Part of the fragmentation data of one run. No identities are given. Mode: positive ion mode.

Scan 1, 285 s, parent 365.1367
(93.070 7) / (97.990 7) / (105.036 11) / (107.087 5) /
(111.075 5) / (137.101 6) / (149.025 7) / (149.060 7) /
(151.107 8) / (160.100 7) / (172.947 6) / (176.882 5) /
(177.038 6) / (190.955 7) / (198.874 8) / (200.123 9) /
(209.142 6) / (215.199 7) / (234.121 6) / (243.101 10) /
(279.144 9) / (317.224 7) / (323.118 5) / (341.091 6) /
(341.139 13) / (342.141 13) / (345.124 8) / (365.139 100)

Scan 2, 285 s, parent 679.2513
(105.033 7) / (135.080 4) / (149.058 4) / (160.994 6) /
(179.002 5) / (188.017 3) / (201.025 3) / (209.127 3) /
(210.894 4) / (224.113 3) / (227.068 4) / (227.130 4) /
(273.187 3) / (282.254 4) / (310.720 3) / (337.105 52) /
(338.107 14) / (349.196 3) / (365.076 4) / (365.135 100) /
(366.139 12) / (367.155 3) / (367.211 5) / (372.077 3) /
(613.298 3) / (619.229 13) / (620.228 5) / (677.368 4)

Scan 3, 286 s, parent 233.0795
(95.050 11) / (103.077 15) / (105.033 8) / (115.053 11) /
(117.069 11) / (119.090 8) / (121.851 10) / (125.984 15) /
(142.076 13) / (167.994 11) / (173.161 24) / (179.001 9) /
(179.138 8) / (197.063 17) / (201.041 11) / (217.157 11) /
(233.079 100)

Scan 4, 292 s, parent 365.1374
(95.051 5) / (95.084 6) / (120.082 4) / (121.022 4) /
(123.042 6) / (123.082 9) / (130.933 6) / (137.022 5) /
(149.061 11) / (149.092 5) / (163.152 6) / (170.097 5) /
(179.039 4) / (180.021 4) / (201.121 5) / (214.111 5) /
(217.130 6) / (247.092 5) / (251.040 4) / (252.089 7) /
(270.838 6) / (285.081 6) / (308.233 5) / (324.096 5) /
(334.838 5) / (358.205 10) / (363.238 6) / (365.137 100)

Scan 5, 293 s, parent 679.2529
(131.082 4) / (133.104 5) / (149.024 4) / (151.075 4) /
(155.037 4) / (187.078 5) / (227.141 4) / (236.168 7) /
(241.122 6) / (277.210 4) / (302.154 4) / (311.209 4) /
(313.187 4) / (337.106 54) / (338.111 16) / (365.137 100) /
(365.227 6) / (366.140 17) / (380.346 4) / (383.255 4) /
(404.253 4) / (415.278 4) / (496.112 4) / (519.335 5) /
(522.233 4) / (619.201 6) / (677.390 4) / (677.437 4)

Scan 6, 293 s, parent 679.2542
(121.065 3) / (133.103 3) / (136.120 4) / (147.996 4) /
(165.108 4) / (173.129 6) / (183.105 5) / (220.109 4) /
(226.131 4) / (239.024 3) / (285.090 3) / (303.206 5) /
(317.207 3) / (328.159 4) / (335.231 4) / (337.106 44) /
(338.113 13) / (351.262 4) / (363.185 6) / (365.135 100) /
(365.232 5) / (365.258 5) / (366.142 14) / (367.140 4) /
(367.182 4) / (470.948 4) / (647.293 5) / (677.408 7)

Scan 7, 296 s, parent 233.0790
(101.022 42) / (101.061 7) / (102.019 6) / (102.968 7) /
(105.032 7) / (106.076 7) / (109.099 9) / (118.064 7) /
(122.033 8) / (137.130 9) / (139.073 8) / (148.076 7) /
(157.088 8) / (160.986 8) / (163.073 9) / (169.947 5) /
(173.008 8) / (173.048 7) / (179.001 10) / (190.061 7) /
(190.087 7) / (191.100 6) / (191.964 9) / (233.082 100)

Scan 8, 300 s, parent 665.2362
(80.051 3) / (89.058 3) / (119.049 3) / (133.084 4) /
(161.064 2) / (164.102 2) / (177.112 3) / (245.823 2) /
(265.099 2) / (295.090 3) / (300.216 2) / (337.105 68) /
(338.106 12) / (351.120 100) / (352.124 18) / (353.131 3) /
(365.172 4) / (369.155 2) / (572.113 2) / (662.308 2) /
(662.413 3) / (662.450 2) / (663.365 3)

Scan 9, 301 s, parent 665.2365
(87.049 4) / (89.059 6) / (107.083 5) / (133.087 9) /
(137.064 4) / (147.099 4) / (163.030 5) / (166.092 8) /
(175.096 6) / (177.111 9) / (191.114 4) / (207.184 4) /
(243.113 5) / (244.094 6) / (335.193 4) / (337.105 56) /
(338.111 19) / (339.113 5) / (351.121 100) / (351.169 4) /
(352.125 12) / (353.203 4) / (393.211 5) / (441.276 4) /
(579.312 5) / (649.601 5) / (662.368 8) / (662.456 4)

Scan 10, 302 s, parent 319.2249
(86.095 6) / (99.082 5) / (108.089 5) / (121.102 11) /
(123.081 7) / (146.074 5) / (147.115 5) / (149.061 8) /
(150.062 6) / (151.066 4) / (153.019 5) / (157.049 5) /
(161.091 5) / (163.147 8) / (177.127 11) / (185.097 6) /
(191.125 4) / (195.134 6) / (209.115 6) / (249.024 5) /
(251.145 5) / (255.075 5) / (258.165 5) / (259.760 6) /
(294.052 6) / (302.210 6) / (317.216 7) / (319.225 100)

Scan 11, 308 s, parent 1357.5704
(128.062 9) / (143.083 4) / (155.078 6) / (169.101 10) /
(183.121 5) / (199.110 6) / (207.122 6) / (215.142 4) /
(236.161 6) / (356.210 6) / (369.182 5) / (442.753 4) /
(531.270 5) / (533.135 5) / (555.309 6) / (605.121 5) /
(690.822 4) / (774.393 6) / (997.423 8) / (1117.531 5) /
(1178.514 8) / (1238.513 5) / (1240.446 6) / (1297.542 11) /
(1298.541 19) / (1299.602 5) / (1300.534 7) / (1357.570 100)

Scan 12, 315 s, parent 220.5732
(77.039 7) / (98.986 12) / (99.042 9) / (104.974 13) /
(105.033 100) / (108.972 19) / (118.945 10) / (120.990 10) /
(133.931 8) / (135.115 9) / (145.976 7) / (149.024 10) /
(160.993 19) / (162.985 7) / (165.991 8) / (176.102 8) /
(191.013 12) / (193.980 7) / (197.013 12) / (200.991 7) /
(201.044 8) / (210.115 10) / (212.990 9) / (215.015 5)

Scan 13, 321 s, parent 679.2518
(149.097 2) / (319.197 3) / (335.228 3) / (337.105 51) /
(337.205 5) / (338.109 11) / (351.186 3) / (365.137 100) /
(366.141 18) / (367.143 2) / (676.328 4) / (676.405 5)

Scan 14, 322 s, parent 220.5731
(77.038 15) / (81.034 4) / (95.051 3) / (105.033 100) /
(107.056 3) / (111.115 3) / (120.994 3) / (130.963 3) /
(133.974 4) / (136.967 3) / (147.117 4) / (149.985 6) /
(150.983 3) / (151.991 3) / (160.992 11) / (163.079 3) /
(179.002 19) / (180.004 6) / (197.013 33) / (198.018 5) /
(199.019 3) / (204.971 4) / (209.027 4) / (209.064 7) /
(210.969 3) / (212.984 8) / (215.022 21) / (216.029 9)

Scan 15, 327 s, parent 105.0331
(77.037 28) / (78.042 1) / (95.049 12) / (105.033 100)

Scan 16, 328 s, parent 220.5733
(77.038 8) / (81.035 4) / (95.085 4) / (98.018 3) /
(105.033 100) / (106.035 14) / (116.999 9) / (123.046 4) /
(134.989 4) / (144.998 4) / (145.953 3) / (149.131 4) /
(160.991 18) / (163.080 13) / (163.159 3) / (165.007 4) /
(173.038 4) / (177.990 3) / (179.006 16) / (180.001 3) /
(182.973 2) / (197.013 24) / (199.998 4) / (209.057 3) /
(209.078 3) / (215.022 14) / (216.028 7) / (219.011 3)

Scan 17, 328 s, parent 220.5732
(76.928 3) / (77.036 8) / (81.031 6) / (91.055 3) /
(95.053 5) / (95.090 3) / (105.033 100) / (106.035 5) /
(107.087 3) / (109.064 3) / (117.001 5) / (123.116 3) /
(132.973 3) / (137.097 3) / (140.007 3) / (150.987 5) /
(160.990 4) / (162.004 4) / (163.072 13) / (164.074 3) /
(165.996 3) / (178.998 5) / (180.963 3) / (197.013 16) /
(203.129 3) / (209.027 3) / (215.022 11) / (218.076 7)

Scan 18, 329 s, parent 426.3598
(79.056 2) / (85.027 64) / (89.058 5) / (97.098 2) /
(98.065 4) / (99.115 2) / (105.030 4) / (133.086 7) /
(135.116 3) / (144.103 3) / (151.149 3) / (167.184 2) /
(179.000 3) / (185.132 2) / (202.105 2) / (222.122 2) /
(227.134 2) / (232.140 3) / (265.249 5) / (284.204 2) /
(303.235 2) / (337.198 3) / (365.138 3) / (367.284 4) /
(398.408 2) / (424.273 8) / (424.771 15) / (426.361 100)

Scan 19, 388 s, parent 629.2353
(81.069 7) / (105.035 9) / (107.044 8) / (121.067 7) /
(126.023 9) / (130.082 6) / (153.986 7) / (188.100 7) /
(199.000 7) / (229.033 7) / (231.138 8) / (235.109 6) /
(261.105 16) / (265.175 7) / (318.115 7) / (337.098 6) /
(354.175 6) / (383.381 6) / (409.129 8) / (443.321 7) /
(453.476 7) / (456.293 8) / (504.716 7) / (569.376 7) /
(578.051 7) / (607.248 9) / (627.442 8) / (629.237 100)

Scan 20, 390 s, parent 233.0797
(114.918 9) / (121.103 8) / (123.099 6) / (134.967 10) /
(161.012 6) / (190.005 11) / (190.095 9) / (195.129 14) /
(197.114 9) / (202.145 15) / (218.065 11) / (233.082 100)

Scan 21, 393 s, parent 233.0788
(92.948 11) / (105.033 7) / (113.967 11) / (117.962 7) /
(119.996 6) / (141.052 8) / (149.091 8) / (155.109 11) /
(155.976 7) / (178.024 8) / (190.000 13) / (203.939 7) /
(205.120 7) / (215.059 7) / (219.037 5) / (220.031 9) /
(230.119 7) / (233.076 100)

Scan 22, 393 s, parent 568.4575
(80.946 4) / (84.080 6) / (89.061 4) / (95.072 5) /
(102.091 12) / (123.116 16) / (126.026 4) / (145.139 4) /
(154.100 4) / (177.114 8) / (213.174 5) / (253.151 4) /
(261.111 4) / (282.281 10) / (299.305 5) / (311.292 19) /
(327.108 4) / (327.332 5) / (337.108 5) / (338.107 4) /
(368.351 38) / (369.356 11) / (370.363 5) / (534.417 4) /
(565.340 20) / (565.370 17) / (566.344 13) / (568.461 100)

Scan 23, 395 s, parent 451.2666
(83.086 5) / (95.086 11) / (133.089 5) / (135.119 7) /
(139.073 5) / (150.134 4) / (151.143 5) / (157.005 4) /
(213.956 4) / (216.977 5) / (252.071 6) / (261.165 5) /
(269.178 5) / (281.048 5) / (293.140 5) / (295.201 6) /
(315.168 4) / (341.181 5) / (347.787 5) / (394.981 4) /
(395.208 5) / (397.026 4) / (406.043 4) / (406.969 6) /
(437.282 5) / (449.222 6) / (449.319 4) / (451.270 100)

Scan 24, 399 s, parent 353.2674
(79.022 6) / (83.047 6) / (93.072 6) / (98.979 8) /
(101.042 6) / (111.081 6) / (130.992 7) / (131.088 9) /
(134.996 5) / (147.082 7) / (151.006 9) / (165.128 6) /
(167.985 6) / (170.006 6) / (178.002 5) / (180.078 6) /
(231.143 8) / (231.209 7) / (235.202 5) / (254.014 5) /
(271.049 6) / (278.264 6) / (285.031 11) / (296.277 5) /
(313.293 11) / (314.298 8) / (333.275 12) / (353.271 100)

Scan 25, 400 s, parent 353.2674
(79.054 7) / (95.086 7) / (96.087 6) / (121.024 8) /
(121.102 7) / (124.084 6) / (127.111 6) / (131.089 10) /
(147.082 6) / (149.132 7) / (157.027 6) / (159.948 8) /
(163.143 9) / (171.139 8) / (173.133 6) / (188.118 8) /
(232.152 7) / (238.100 9) / (275.126 8) / (288.027 8) /
(305.290 10) / (307.146 8) / (313.290 6) / (330.372 7) /
(331.299 9) / (334.270 7) / (351.196 11) / (353.269 100)

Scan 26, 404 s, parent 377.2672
(99.080 39) / (137.095 43) / (149.059 100) / (161.127 39) /
(178.169 63) / (179.069 49) / (195.149 35) / (205.146 36) /
(276.996 35) / (281.110 48) / (292.956 33) / (294.138 43) /
(303.227 76) / (306.019 43) / (308.930 45) / (311.198 52) /
(314.176 68) / (315.104 35) / (319.111 39) / (319.156 37) /
(324.197 48) / (332.301 44) / (345.049 43) / (357.210 51) /
(361.206 47) / (375.207 80) / (375.265 37) / (375.368 41)

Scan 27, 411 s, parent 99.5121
(87.008 16) / (88.002 48) / (93.003 5) / (97.008 100) /
(98.003 58)

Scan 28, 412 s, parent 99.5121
(78.998 15) / (83.995 12) / (88.004 44) / (89.002 51) /
(94.025 10) / (94.941 9) / (97.009 100) / (98.008 9)

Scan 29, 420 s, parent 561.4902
(81.069 10) / (83.085 11) / (95.085 12) / (104.070 6) /
(107.091 8) / (111.119 9) / (131.087 6) / (146.001 6) /
(148.031 6) / (149.131 8) / (183.053 8) / (193.192 6) /
(201.123 6) / (209.158 8) / (215.149 6) / (233.148 7) /
(251.914 6) / (282.283 16) / (310.312 19) / (337.107 8) /
(388.028 6) / (463.375 8) / (487.080 7) / (519.266 8) /
(526.468 7) / (559.384 10) / (559.451 6) / (561.492 100)

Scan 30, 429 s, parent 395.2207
(116.983 14) / (126.970 20) / (131.000 12) / (132.996 10) /
(142.998 29) / (157.016 17) / (158.994 11) / (170.996 24) /
(173.008 25) / (174.989 41) / (177.004 23) / (187.030 13) /
(189.006 29) / (191.002 20) / (199.000 13) / (215.059 11) /
(313.168 35) / (331.176 57) / (332.180 14) / (333.174 10) /
(349.189 84) / (350.195 18) / (351.183 26) / (367.201 100) /
(368.199 22) / (369.191 26) / (370.199 10) / (372.209 26)

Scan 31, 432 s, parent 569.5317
(75.024 3) / (81.071 3) / (83.085 2) / (86.952 2) /
(95.084 3) / (103.056 2) / (111.063 3) / (113.078 3) /
(117.074 4) / (123.045 2) / (127.091 1) / (153.054 2) /
(169.097 1) / (171.119 1) / (192.070 2) / (193.083 2) /
(215.155 2) / (237.105 2) / (295.149 2) / (297.151 2) /
(317.254 3) / (318.260 2) / (369.326 2) / (398.370 2) /
(551.516 2) / (552.417 2) / (566.359 2) / (569.533 100)

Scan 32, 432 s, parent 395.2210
(116.972 24) / (126.969 13) / (131.000 22) / (142.978 18) /
(145.017 15) / (153.019 14) / (155.014 13) / (158.015 17) /
(160.972 19) / (173.011 18) / (174.988 38) / (177.007 18) /
(187.008 12) / (187.031 15) / (189.008 33) / (191.021 36) /
(198.999 18) / (199.027 12) / (209.087 20) / (275.118 12) /
(313.170 37) / (331.179 83) / (349.194 89) / (350.197 26) /
(351.188 22) / (367.199 100) / (368.201 18) / (369.203 21)

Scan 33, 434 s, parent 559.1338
(110.105 8) / (123.075 6) / (130.130 6) / (165.088 5) /
(171.105 6) / (181.082 7) / (186.999 6) / (198.194 6) /
(222.090 6) / (224.068 7) / (225.042 5) / (225.067 5) /
(228.044 5) / (228.999 5) / (257.199 5) / (268.012 6) /
(283.035 6) / (299.056 5) / (301.060 13) / (356.073 6) /
(374.087 6) / (426.784 6) / (481.265 6) / (485.357 6) /
(493.912 5) / (505.347 6) / (539.400 5) / (559.128 100)

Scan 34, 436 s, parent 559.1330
(89.057 5) / (160.113 6) / (183.025 7) / (183.080 8) /
(189.063 9) / (191.971 6) / (198.981 7) / (208.028 11) /
(209.031 14) / (227.044 8) / (227.157 5) / (233.119 7) /
(239.068 7) / (246.964 6) / (248.109 6) / (300.070 13) /
(301.053 6) / (303.138 6) / (303.245 6) / (349.173 9) /
(357.065 11) / (428.148 7) / (437.042 5) / (455.218 6) /
(507.411 6) / (519.022 6) / (557.376 13) / (559.131 100)

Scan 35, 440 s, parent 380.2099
(128.984 14) / (131.005 16) / (139.005 21) / (140.988 16) /
(143.003 22) / (155.016 18) / (157.013 15) / (170.999 17) /
(171.033 13) / (174.990 18) / (181.054 14) / (184.986 42) /
(185.014 38) / (187.007 14) / (189.006 98) / (191.005 18) /
(199.028 21) / (203.020 48) / (213.043 24) / (223.103 16) /
(241.075 32) / (255.091 17) / (337.164 55) / (338.176 15) /
(339.178 54) / (340.189 19) / (357.197 100) / (359.191 23)

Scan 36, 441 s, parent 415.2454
(81.071 4) / (97.102 7) / (101.069 4) / (121.090 6) /
(137.060 5) / (139.004 9) / (140.991 6) / (153.000 4) /
(169.003 4) / (179.147 4) / (181.055 7) / (183.056 5) /
(184.017 4) / (185.016 7) / (199.005 8) / (199.031 5) /
(199.060 4) / (209.086 8) / (225.055 4) / (227.059 5) /
(237.115 5) / (253.077 4) / (255.106 7) / (261.895 6) /
(318.322 4) / (331.307 9) / (339.188 11) / (415.247 100)

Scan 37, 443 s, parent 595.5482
(75.025 8) / (93.035 7) / (93.070 4) / (95.013 4) /
(99.065 4) / (133.883 4) / (135.116 5) / (157.069 4) /
(160.977 5) / (177.809 4) / (181.003 4) / (187.024 4) /
(189.117 4) / (190.017 6) / (190.109 5) / (231.021 5) /
(245.041 5) / (263.043 5) / (268.216 4) / (299.053 4) /
(411.256 6) / (419.016 6) / (509.099 4) / (557.297 5) /
(577.546 11) / (578.543 4) / (593.491 4) / (595.550 100)

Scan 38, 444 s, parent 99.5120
(78.998 21) / (83.998 10) / (88.004 100) / (89.000 20) /
(91.988 9) / (93.999 7) / (96.004 10) / (97.009 79) /
(98.006 40)

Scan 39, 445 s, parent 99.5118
(76.933 6) / (78.998 23) / (79.998 7) / (88.004 71) /
(89.006 16) / (97.009 100) / (97.057 2) / (98.004 13)

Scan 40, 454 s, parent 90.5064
(78.996 39) / (80.946 20) / (84.945 19) / (88.003 100) /
(89.001 23)

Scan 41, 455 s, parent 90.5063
(79.996 57) / (85.520 53) / (88.003 100) / (88.504 87) /
(89.003 79)

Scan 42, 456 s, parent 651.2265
(81.068 3) / (87.043 7) / (108.084 10) / (115.076 3) /
(117.091 10) / (137.107 3) / (157.124 2) / (159.135 4) /
(175.143 7) / (176.141 4) / (185.119 4) / (186.087 2) /
(197.046 2) / (233.173 3) / (234.176 2) / (243.159 3) /
(259.282 3) / (277.164 3) / (323.294 3) / (337.106 100) /
(338.109 19) / (339.118 3) / (454.671 3) / (554.965 3) /
(623.242 2) / (637.309 3) / (648.354 2) / (649.448 5)

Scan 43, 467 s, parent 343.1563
(85.098 6) / (97.098 7) / (101.061 6) / (103.072 7) /
(105.033 100) / (106.037 9) / (111.115 7) / (128.001 7) /
(128.065 11) / (131.105 9) / (139.141 7) / (149.949 6) /
(153.003 10) / (161.976 5) / (163.033 12) / (163.076 98) /
(163.938 8) / (164.078 6) / (182.110 6) / (191.001 6) /
(226.221 7) / (250.928 6) / (258.898 7) / (271.961 7) /
(285.285 12) / (286.283 9) / (303.282 7) / (341.164 12)

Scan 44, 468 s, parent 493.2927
(97.064 4) / (101.071 3) / (121.101 3) / (123.113 3) /
(153.131 3) / (160.990 3) / (170.094 3) / (195.124 4) /
(207.178 3) / (211.096 3) / (212.108 3) / (223.095 4) /
(248.240 3) / (268.123 3) / (272.979 3) / (284.805 4) /
(307.813 3) / (321.196 3) / (352.146 4) / (357.171 3) /
(411.701 3) / (422.722 3) / (423.717 3) / (434.740 4) /
(445.713 3) / (490.830 4) / (491.365 4) / (493.293 100)

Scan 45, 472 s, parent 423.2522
(95.087 33) / (116.970 18) / (131.002 19) / (153.015 28) /
(155.012 19) / (163.150 17) / (165.022 20) / (174.989 51) /
(189.007 63) / (191.007 42) / (191.187 18) / (213.022 17) /
(237.057 27) / (238.108 18) / (243.087 20) / (257.106 22) /
(266.134 17) / (341.195 21) / (359.207 88) / (361.207 38) /
(363.223 18) / (377.221 100) / (378.211 34) / (379.224 52) /
(380.212 18) / (395.237 72) / (396.230 17) / (397.231 26)

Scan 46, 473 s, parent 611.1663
(167.054 26) / (191.001 16) / (205.029 10) / (207.031 35) /
(208.035 11) / (209.013 10) / (223.069 46) / (224.066 16) /
(225.043 40) / (226.044 12) / (265.023 10) / (266.999 26) /
(268.983 24) / (281.059 13) / (285.008 57) / (286.008 16) /
(287.007 11) / (299.065 27) / (333.177 10) / (355.071 100) /
(356.071 20) / (359.032 29) / (371.105 50) / (372.099 17) /
(373.089 12) / (374.095 12) / (429.088 12) / (609.358 50)

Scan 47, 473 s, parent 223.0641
(104.907 38) / (112.036 24) / (114.956 33) / (127.114 40) /
(134.105 40) / (151.022 35) / (152.025 43) / (153.019 33) /
(156.977 27) / (175.975 29) / (182.963 16) / (185.010 38) /
(191.001 37) / (191.999 28) / (200.931 42) / (207.036 100) /
(209.012 96) / (209.883 24) / (210.009 37) / (214.972 35)

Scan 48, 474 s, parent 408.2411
(86.096 21) / (112.988 14) / (122.973 26) / (131.000 26) /
(139.007 23) / (140.987 16) / (155.012 18) / (170.996 30) /
(174.990 28) / (181.052 24) / (183.047 15) / (189.007 24) /
(190.998 14) / (195.068 21) / (198.998 17) / (199.025 23) /
(203.024 17) / (205.019 15) / (215.038 15) / (217.039 15) /
(223.101 14) / (227.059 17) / (269.109 17) / (365.199 47) /
(367.217 100) / (368.222 19) / (369.211 39) / (385.225 43)

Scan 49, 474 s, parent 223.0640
(84.938 18) / (103.055 10) / (107.085 14) / (114.947 8) /
(116.985 14) / (127.974 14) / (135.113 15) / (138.979 7) /
(141.931 20) / (149.116 17) / (153.007 12) / (162.965 11) /
(168.976 8) / (176.988 8) / (177.985 12) / (180.975 11) /
(185.972 7) / (190.025 7) / (191.000 38) / (191.997 10) /
(196.974 10) / (200.978 19) / (207.030 100) / (207.073 14) /
(208.032 28) / (209.014 70) / (214.991 15) / (223.064 37)

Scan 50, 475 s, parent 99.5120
(78.998 19) / (88.003 47) / (92.946 10) / (97.010 100) /
(98.005 7)

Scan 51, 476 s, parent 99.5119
(83.995 8) / (87.006 10) / (88.002 100) / (92.926 10) /
(97.009 73) / (98.001 9)

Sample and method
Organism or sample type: Homo sapiens
Instrument: maXis
Sample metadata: extract: ethanol extraction; material: stool; clinical group: rotavirus vaccine non-responder; recent antibiotic use: <1 month
Study: CMI - UVA Fecal Metabolomics 10.11.2018
Repository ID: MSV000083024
